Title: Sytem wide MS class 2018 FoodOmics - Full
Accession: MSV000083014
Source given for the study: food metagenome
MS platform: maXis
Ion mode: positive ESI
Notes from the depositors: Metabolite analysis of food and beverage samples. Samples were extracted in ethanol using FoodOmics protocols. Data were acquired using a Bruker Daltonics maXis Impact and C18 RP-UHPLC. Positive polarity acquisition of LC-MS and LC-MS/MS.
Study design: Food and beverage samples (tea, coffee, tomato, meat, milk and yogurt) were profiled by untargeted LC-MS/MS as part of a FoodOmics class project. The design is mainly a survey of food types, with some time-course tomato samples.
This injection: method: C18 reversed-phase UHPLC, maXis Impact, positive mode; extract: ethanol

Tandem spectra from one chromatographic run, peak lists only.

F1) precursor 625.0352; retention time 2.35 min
393.970, 24 | 475.994, 23 | 477.988, 44 | 540.005, 106 | 558.016, 37 | 622.029, 1000 | 623.032, 169

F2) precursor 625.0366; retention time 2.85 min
393.970, 22 | 455.988, 23 | 475.994, 26 | 477.989, 44 | 540.007, 113 | 558.016, 38 | 622.029, 1000 | 623.032, 177

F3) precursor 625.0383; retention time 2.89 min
393.971, 22 | 455.987, 20 | 475.994, 26 | 477.989, 47 | 540.006, 116 | 558.017, 43 | 622.029, 1000 | 623.032, 180

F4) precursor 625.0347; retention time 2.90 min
393.969, 31 | 455.986, 21 | 475.992, 28 | 477.989, 51 | 540.006, 124 | 558.016, 44 | 622.029, 1000 | 623.032, 166

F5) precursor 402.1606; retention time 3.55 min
123.042, 137 | 163.038, 81 | 177.054, 1000 | 178.056, 83 | 189.054, 81 | 205.049, 783 | 206.054, 83 | 217.049, 41
229.053, 34 | 250.107, 495 | 251.114, 65 | 262.108, 70 | 311.086, 100

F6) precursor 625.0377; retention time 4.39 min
393.969, 23 | 475.994, 27 | 477.988, 43 | 540.005, 113 | 558.017, 37 | 622.028, 1000 | 623.031, 172

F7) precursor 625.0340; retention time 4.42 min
393.970, 24 | 455.987, 21 | 475.993, 25 | 477.990, 46 | 540.006, 111 | 558.016, 39 | 622.029, 1000 | 623.032, 169

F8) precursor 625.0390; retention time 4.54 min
393.970, 22 | 475.995, 24 | 477.989, 44 | 540.006, 117 | 558.018, 37 | 622.029, 1000 | 623.032, 173

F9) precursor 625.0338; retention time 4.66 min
393.969, 25 | 455.987, 21 | 475.993, 24 | 477.988, 43 | 540.006, 118 | 558.016, 41 | 622.029, 1000 | 623.032, 170

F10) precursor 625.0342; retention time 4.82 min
393.970, 21 | 475.995, 28 | 477.989, 44 | 540.006, 112 | 558.017, 38 | 622.029, 1000 | 623.032, 172

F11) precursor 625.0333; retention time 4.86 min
393.970, 25 | 455.988, 22 | 475.993, 30 | 477.989, 46 | 540.006, 118 | 558.017, 38 | 622.029, 1000 | 623.032, 175

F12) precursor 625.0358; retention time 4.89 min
393.971, 26 | 455.986, 20 | 475.993, 24 | 477.990, 45 | 540.005, 115 | 558.015, 37 | 622.029, 1000 | 623.032, 178

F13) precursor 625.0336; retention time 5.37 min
393.970, 32 | 455.986, 24 | 475.993, 31 | 477.989, 47 | 540.005, 120 | 558.016, 43 | 622.029, 1000 | 623.032, 169

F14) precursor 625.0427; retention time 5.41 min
393.971, 27 | 455.987, 24 | 475.993, 28 | 477.989, 43 | 540.006, 110 | 558.016, 41 | 622.029, 1000 | 623.032, 177

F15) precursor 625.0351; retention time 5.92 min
393.970, 24 | 455.986, 20 | 475.994, 24 | 477.989, 45 | 540.005, 112 | 558.016, 41 | 622.029, 1000 | 623.032, 171

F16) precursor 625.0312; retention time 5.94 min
393.969, 24 | 455.986, 23 | 475.995, 26 | 477.988, 45 | 540.005, 113 | 558.016, 41 | 622.029, 1000 | 623.032, 177

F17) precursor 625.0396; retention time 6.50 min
393.970, 23 | 455.986, 22 | 475.992, 26 | 477.989, 48 | 540.006, 113 | 558.017, 39 | 622.029, 1000 | 623.032, 165

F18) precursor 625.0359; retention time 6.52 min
393.970, 29 | 455.987, 25 | 475.994, 31 | 477.989, 49 | 540.006, 126 | 558.016, 43 | 622.029, 1000 | 623.032, 168

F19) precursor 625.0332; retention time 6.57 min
393.970, 21 | 455.988, 22 | 475.994, 25 | 477.989, 42 | 540.006, 112 | 558.015, 40 | 622.029, 1000 | 623.032, 165

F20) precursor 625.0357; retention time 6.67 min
393.970, 21 | 455.986, 21 | 475.993, 24 | 477.989, 42 | 540.006, 114 | 558.017, 38 | 622.029, 1000 | 623.032, 168

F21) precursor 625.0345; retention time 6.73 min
393.970, 29 | 455.987, 21 | 475.994, 26 | 477.990, 49 | 540.006, 121 | 558.016, 39 | 622.029, 1000 | 623.032, 179

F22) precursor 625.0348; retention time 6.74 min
393.972, 24 | 475.995, 24 | 477.989, 46 | 540.006, 109 | 558.017, 37 | 622.029, 1000 | 623.032, 175

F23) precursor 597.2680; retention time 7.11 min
465.230, 49 | 537.245, 171 | 597.270, 1000

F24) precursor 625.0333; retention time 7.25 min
393.970, 22 | 475.994, 22 | 477.989, 41 | 540.006, 108 | 558.017, 36 | 622.029, 1000 | 623.031, 170

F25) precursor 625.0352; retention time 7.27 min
393.971, 24 | 455.987, 22 | 475.994, 23 | 477.988, 42 | 540.006, 115 | 558.018, 39 | 622.029, 1000 | 623.032, 167

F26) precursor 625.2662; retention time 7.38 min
331.953, 20 | 393.970, 32 | 413.978, 22 | 415.971, 23 | 455.987, 29 | 475.994, 35 | 477.990, 53 | 540.006, 141
541.008, 23 | 558.016, 55 | 622.029, 1000 | 623.032, 240

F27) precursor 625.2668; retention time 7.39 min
331.953, 20 | 393.970, 35 | 415.972, 22 | 455.987, 27 | 475.993, 30 | 477.989, 56 | 540.006, 139 | 541.007, 26
558.017, 52 | 622.029, 1000 | 623.032, 258

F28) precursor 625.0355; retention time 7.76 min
393.971, 25 | 455.987, 22 | 475.993, 26 | 477.990, 42 | 540.005, 119 | 558.017, 42 | 622.029, 1000 | 623.032, 174

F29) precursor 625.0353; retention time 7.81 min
393.970, 25 | 455.987, 25 | 475.994, 22 | 477.988, 44 | 540.005, 109 | 558.016, 41 | 622.029, 1000 | 623.032, 182

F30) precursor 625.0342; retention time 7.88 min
393.971, 24 | 455.987, 21 | 475.994, 25 | 477.989, 46 | 540.006, 108 | 558.018, 41 | 622.029, 1000 | 623.032, 173
